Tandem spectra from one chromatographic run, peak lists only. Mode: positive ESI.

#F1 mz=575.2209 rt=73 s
150.0585 = 41
213.1143 = 41
225.1151 = 37
233.0781 = 58
240.0719 = 41
244.1049 = 29
261.1068 = 539
262.1104 = 98
286.8105 = 37
328.9431 = 28
337.1045 = 999
338.1092 = 208
338.1601 = 31
352.0320 = 61
357.2303 = 37
365.0337 = 35
365.1346 = 855
366.1369 = 94
366.2877 = 51
374.0681 = 28
374.9017 = 39
402.9814 = 40
409.9058 = 37
429.4326 = 40
448.1206 = 30
511.1454 = 63

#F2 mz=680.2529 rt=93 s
243.0900 = 14
292.9993 = 11
300.8362 = 10
337.1028 = 520
337.2367 = 12
338.1078 = 98
365.1331 = 999
365.1886 = 15
366.1363 = 168
367.1414 = 62
400.1094 = 13
404.9718 = 11
440.9913 = 10
458.9749 = 13
465.5021 = 12
552.9178 = 13
564.8668 = 11
620.1327 = 10
622.3484 = 10

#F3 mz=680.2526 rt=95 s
233.0832 = 13
244.1065 = 10
276.8985 = 10
337.1028 = 419
338.1035 = 107
340.1282 = 12
365.1329 = 999
365.2592 = 11
366.1391 = 253
367.1335 = 17
445.2299 = 10

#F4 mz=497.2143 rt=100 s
151.0212 = 58
215.0226 = 67
237.0193 = 111
238.8866 = 54
259.0825 = 103
261.1058 = 214
300.0555 = 69
303.0747 = 65
317.1320 = 83
325.0316 = 79
337.1001 = 999
338.1063 = 232
339.1125 = 139
356.0966 = 61
366.8509 = 81
375.0270 = 50
391.0368 = 68
400.0745 = 75

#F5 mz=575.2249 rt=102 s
125.0547 = 44
139.0684 = 57
215.0883 = 53
233.0751 = 223
234.0685 = 66
243.1012 = 40
244.1003 = 52
247.0495 = 75
253.0215 = 57
261.1098 = 309
261.1530 = 69
262.1127 = 42
264.1176 = 60
296.9524 = 72
330.1045 = 52
337.0588 = 57
337.1004 = 803
337.2346 = 62
338.1065 = 198
365.0875 = 55
365.1321 = 999
366.1351 = 234
378.9734 = 53
383.0872 = 57
383.1310 = 85
390.0211 = 44
492.9594 = 50
570.7210 = 40

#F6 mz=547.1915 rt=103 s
149.0557 = 27
220.0175 = 24
233.0730 = 175
234.0799 = 16
234.8309 = 18
262.1169 = 16
264.9973 = 18
278.9765 = 14
292.8977 = 21
337.1022 = 999
338.0768 = 23
338.1093 = 214
339.1089 = 15
342.1296 = 19
346.8503 = 17
366.1369 = 17
407.0605 = 15
413.9598 = 18
414.8732 = 22
417.0855 = 19
428.8376 = 15
445.1198 = 25
485.2903 = 18
545.3701 = 24

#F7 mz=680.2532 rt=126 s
183.0927 = 10
206.7756 = 12
243.0965 = 36
296.8632 = 12
309.0088 = 10
337.1023 = 657
338.1086 = 132
339.1072 = 11
365.0675 = 15
365.1337 = 999
365.1984 = 11
366.1364 = 247
367.1400 = 23
368.1566 = 13
388.0445 = 10
442.9958 = 12
450.8806 = 12
473.9351 = 11
586.2750 = 12

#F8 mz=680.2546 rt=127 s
149.0375 = 13
243.1004 = 34
299.0587 = 10
337.1037 = 526
338.1054 = 117
338.2299 = 10
340.1725 = 12
365.1340 = 999
366.1338 = 290
367.1411 = 62
368.1505 = 12
395.9661 = 10
419.1056 = 12
455.9208 = 13
466.9819 = 12
469.0450 = 10
498.9706 = 12
549.7220 = 16
645.8976 = 10

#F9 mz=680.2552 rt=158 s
243.0981 = 11
337.1024 = 472
338.1070 = 121
339.1071 = 15
365.0711 = 18
365.1343 = 999
366.1389 = 187

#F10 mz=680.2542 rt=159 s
337.1019 = 573
338.1050 = 106
365.1333 = 999
365.1984 = 26
366.1378 = 212
367.1360 = 22
452.9739 = 14

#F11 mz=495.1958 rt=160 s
149.0569 = 53
153.1200 = 39
159.0611 = 39
164.9146 = 41
180.0151 = 85
183.1018 = 46
185.0736 = 63
209.0803 = 39
249.0609 = 67
261.1018 = 131
312.1100 = 58
326.9819 = 63
337.1031 = 999
338.1064 = 215
338.1646 = 45
342.1400 = 51
358.9880 = 42
365.1269 = 42
371.9977 = 42
383.1003 = 47
412.9059 = 45
413.1114 = 72
439.3208 = 46
472.0692 = 54
482.2085 = 43

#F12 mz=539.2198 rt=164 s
105.0288 = 83
140.0630 = 61
149.0551 = 61
182.9711 = 62
194.0961 = 68
197.0679 = 61
223.0981 = 68
225.1063 = 297
226.1127 = 72
231.9861 = 67
239.0623 = 72
255.0886 = 65
261.0610 = 57
283.0844 = 68
296.9688 = 62
299.0378 = 62
321.0467 = 68
326.2036 = 63
336.8499 = 59
336.8789 = 58
337.1062 = 999
338.1011 = 184
339.1079 = 55
340.2130 = 67
358.3992 = 72
365.1301 = 95
467.2625 = 53
492.7020 = 57

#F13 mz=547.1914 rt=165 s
125.0321 = 17
151.9805 = 21
197.0252 = 18
233.0760 = 209
233.1100 = 15
234.0768 = 26
271.1356 = 16
272.0243 = 20
277.0580 = 19
281.0014 = 15
295.0811 = 21
295.1251 = 19
299.8891 = 21
306.9203 = 19
311.2522 = 25
319.1160 = 18
337.1012 = 999
338.1035 = 249
338.2042 = 19
339.1096 = 28
347.2240 = 17
359.1248 = 17
363.9547 = 16
407.0485 = 20
409.0638 = 20
426.1305 = 18
429.9492 = 18
448.9510 = 17

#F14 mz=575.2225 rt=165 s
140.0548 = 32
178.0492 = 29
185.0827 = 31
201.1266 = 46
233.0721 = 165
259.0923 = 44
261.1086 = 316
271.0090 = 27
284.8522 = 32
295.1866 = 26
321.0132 = 29
337.1015 = 999
337.1725 = 28
338.1087 = 198
339.1095 = 27
354.0933 = 54
365.0062 = 26
365.1319 = 964
365.8986 = 26
366.1401 = 154
368.1322 = 36
383.9242 = 29
395.0239 = 30
407.0051 = 40
407.9226 = 43
438.8918 = 25
441.1699 = 26
442.0483 = 40

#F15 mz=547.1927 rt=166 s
127.0354 = 17
187.0210 = 17
204.1030 = 14
206.0886 = 14
218.1110 = 15
219.0552 = 21
233.0762 = 175
234.0822 = 13
247.0907 = 16
250.0579 = 19
293.1155 = 15
300.0471 = 14
317.1138 = 12
320.9788 = 16
321.0688 = 16
335.1874 = 13
337.1022 = 999
338.1033 = 231
339.1081 = 20
355.1084 = 22
365.1329 = 66
366.1296 = 18
385.0368 = 18
399.9785 = 14
407.0410 = 15
427.0986 = 14
435.0484 = 17
458.9926 = 12

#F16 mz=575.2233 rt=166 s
227.1331 = 34
230.0594 = 21
233.0820 = 77
261.1086 = 377
262.1113 = 127
263.1152 = 34
264.0377 = 25
277.1507 = 36
287.0741 = 31
305.0214 = 31
337.0638 = 23
337.1005 = 999
338.0549 = 28
338.1061 = 128
353.0709 = 28
365.1320 = 555
366.1323 = 57
366.9737 = 23
388.2238 = 25
389.9885 = 20
397.1475 = 20
407.4318 = 26
420.2142 = 32
421.1375 = 20
424.7365 = 25
449.0021 = 27
457.2232 = 21
460.4644 = 23

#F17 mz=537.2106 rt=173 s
156.0743 = 80
163.0412 = 48
169.9296 = 50
180.0572 = 62
194.1481 = 81
204.1117 = 67
207.0902 = 52
221.1623 = 60
223.0870 = 139
223.1627 = 49
225.1060 = 160
246.9648 = 59
254.1169 = 87
289.0529 = 59
325.2049 = 87
337.1049 = 999
338.1104 = 195
338.1774 = 69
339.1738 = 50
365.0736 = 69
365.1494 = 52
366.1375 = 124
379.0975 = 49
381.0467 = 73
382.1712 = 82
412.9778 = 50
419.9988 = 78
489.3483 = 58

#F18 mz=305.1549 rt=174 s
105.0433 = 72
105.0641 = 61
110.0562 = 71
123.1178 = 46
132.0513 = 44
137.0587 = 156
138.0574 = 50
149.0755 = 51
153.0170 = 53
155.0659 = 51
169.1093 = 49
181.0502 = 49
185.0431 = 43
197.0285 = 46
203.0551 = 66
215.0136 = 52
225.0685 = 44
228.1550 = 68
228.9882 = 52
231.1139 = 75
233.0318 = 44
239.0598 = 44
246.0463 = 57
255.0756 = 56
258.0711 = 54
259.0990 = 66
303.1404 = 86
305.1545 = 999

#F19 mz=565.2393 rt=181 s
85.0594 = 30
123.1094 = 29
185.0813 = 36
189.0045 = 39
215.0187 = 43
215.1448 = 29
226.0634 = 31
237.0201 = 48
251.1227 = 999
252.1257 = 103
253.1047 = 32
253.1465 = 44
265.1401 = 30
266.0664 = 32
309.1861 = 29
337.0507 = 29
337.0994 = 260
338.1232 = 33
343.1461 = 33
346.0269 = 35
365.1311 = 134
366.1367 = 101
391.1585 = 33
415.0491 = 30
438.2381 = 30
472.1348 = 36
500.1890 = 33
517.1168 = 43

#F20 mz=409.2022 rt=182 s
105.0292 = 55
130.0479 = 44
161.0187 = 44
166.1107 = 70
185.0442 = 43
190.9523 = 44
197.1262 = 41
207.0645 = 63
209.0567 = 52
212.1216 = 52
215.1317 = 46
217.0044 = 43
217.0364 = 97
221.0643 = 47
223.0768 = 51
225.0727 = 43
240.0803 = 49
241.1361 = 50
247.0703 = 42
274.1492 = 43
292.0147 = 41
322.1726 = 44
323.1917 = 43
325.1997 = 50
391.1887 = 999
391.7984 = 63
392.1930 = 233
409.2005 = 571

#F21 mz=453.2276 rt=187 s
103.0505 = 37
145.0594 = 36
147.0418 = 41
173.0681 = 34
182.0792 = 44
198.0844 = 45
205.0033 = 36
207.1322 = 43
209.0746 = 53
215.0026 = 36
216.1012 = 40
221.1289 = 42
241.1355 = 34
243.0503 = 34
245.1185 = 35
247.0952 = 52
251.1315 = 61
258.9488 = 46
259.0822 = 35
312.0828 = 36
326.9328 = 34
328.0640 = 34
332.1207 = 38
420.2216 = 47
432.7053 = 36
435.2202 = 999
436.2190 = 157
453.2291 = 494

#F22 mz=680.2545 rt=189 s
337.1022 = 467
338.1046 = 97
339.1117 = 25
365.1340 = 999
366.1366 = 220
367.1409 = 28

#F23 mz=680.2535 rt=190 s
243.0997 = 23
337.1026 = 533
338.1049 = 84
339.1167 = 21
365.1337 = 999
366.1374 = 232
367.1356 = 23
368.1453 = 10
435.0576 = 10

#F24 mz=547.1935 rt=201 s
113.0911 = 21
126.0980 = 17
137.0567 = 18
193.1280 = 17
208.1381 = 22
232.0868 = 16
232.7681 = 19
233.0775 = 107
234.0745 = 30
235.1328 = 16
246.0898 = 18
253.0714 = 19
261.1160 = 22
288.1291 = 30
304.1472 = 18
337.1015 = 999
337.1921 = 18
338.1057 = 182
339.1199 = 24
345.7289 = 17
361.0127 = 18
365.1337 = 23
372.1273 = 17
375.1767 = 34
378.2005 = 17
403.0768 = 27
414.1292 = 17
425.0732 = 19

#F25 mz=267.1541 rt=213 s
105.0650 = 73
121.0607 = 85
129.0621 = 105
133.0614 = 110
133.0860 = 120
135.0817 = 69
136.0862 = 85
140.9596 = 80
141.0649 = 152
142.0677 = 121
145.0611 = 91
154.0605 = 83
156.0547 = 88
170.0684 = 163
173.0576 = 82
175.0097 = 74
189.0491 = 85
189.0825 = 73
193.0125 = 73
200.0962 = 79
203.0290 = 70
211.0753 = 125
217.0856 = 83
218.7971 = 89
230.1079 = 71
233.0693 = 78
249.1436 = 126
267.1532 = 999

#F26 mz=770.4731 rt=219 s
89.0542 = 340
101.0545 = 103
125.0557 = 86
133.0813 = 999
133.1116 = 71
145.0801 = 185
160.0744 = 90
177.1086 = 822
180.1148 = 98
189.1093 = 118
216.1340 = 90
221.1358 = 296
233.1353 = 94
239.1500 = 119
259.1471 = 83
267.1976 = 80
277.1592 = 85
311.0364 = 80
321.1891 = 79
337.0992 = 92
351.1113 = 73
533.1663 = 75
596.9553 = 97
628.6475 = 74
753.4402 = 284
754.4490 = 82
755.4847 = 75
770.4648 = 299

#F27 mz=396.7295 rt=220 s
89.0541 = 759
92.0547 = 346
124.0679 = 313
126.0880 = 305
133.0801 = 525
155.0706 = 299
173.0796 = 372
181.0427 = 346
215.0140 = 580
252.1510 = 305
255.1110 = 392
255.8157 = 337
264.1255 = 334
277.1003 = 351
285.0763 = 375
295.0809 = 360
299.1362 = 299
317.1548 = 346
331.1702 = 337
337.1733 = 310
339.1933 = 299
349.1833 = 413
351.1104 = 349
361.1761 = 999
380.1140 = 536
393.2044 = 559
395.1672 = 507
395.1964 = 744

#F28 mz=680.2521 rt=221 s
131.0662 = 11
149.0557 = 12
243.0962 = 20
337.1027 = 516
338.1060 = 104
339.1136 = 21
365.0692 = 11
365.1338 = 999
366.1372 = 231
367.1405 = 19
367.1629 = 21

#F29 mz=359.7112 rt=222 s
89.0556 = 82
105.0294 = 418
106.0641 = 42
123.0768 = 78
124.0740 = 58
133.0797 = 69
149.1313 = 45
153.0903 = 72
163.0710 = 999
164.0752 = 116
165.0735 = 52
178.9980 = 57
181.0462 = 134
191.0414 = 43
218.0892 = 50
219.0551 = 72
220.0533 = 58
221.1397 = 51
223.0473 = 45
233.0418 = 46
251.0747 = 67
257.0775 = 46
262.1211 = 42
271.0816 = 53
277.0955 = 85
295.1070 = 60
298.0992 = 49
303.1807 = 47

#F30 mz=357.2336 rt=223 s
105.0289 = 813
119.0258 = 65
135.0793 = 63
141.0190 = 79
161.0570 = 79
163.0713 = 999
165.0753 = 95
175.1040 = 78
177.1032 = 83
179.0164 = 65
192.1483 = 71
199.0903 = 69
201.0029 = 64
203.1065 = 70
215.0454 = 72
233.0428 = 68
233.0640 = 161
239.1169 = 76
240.1100 = 71
244.9438 = 63
257.1490 = 88
261.0919 = 65
273.1213 = 79
308.1796 = 67
313.2057 = 69
337.6802 = 69
355.1949 = 120
355.2797 = 250

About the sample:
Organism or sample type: Homo sapiens
MS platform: maXis
Study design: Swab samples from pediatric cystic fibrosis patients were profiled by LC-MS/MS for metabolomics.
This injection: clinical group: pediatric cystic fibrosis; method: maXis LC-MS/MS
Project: Pediatric CF samples
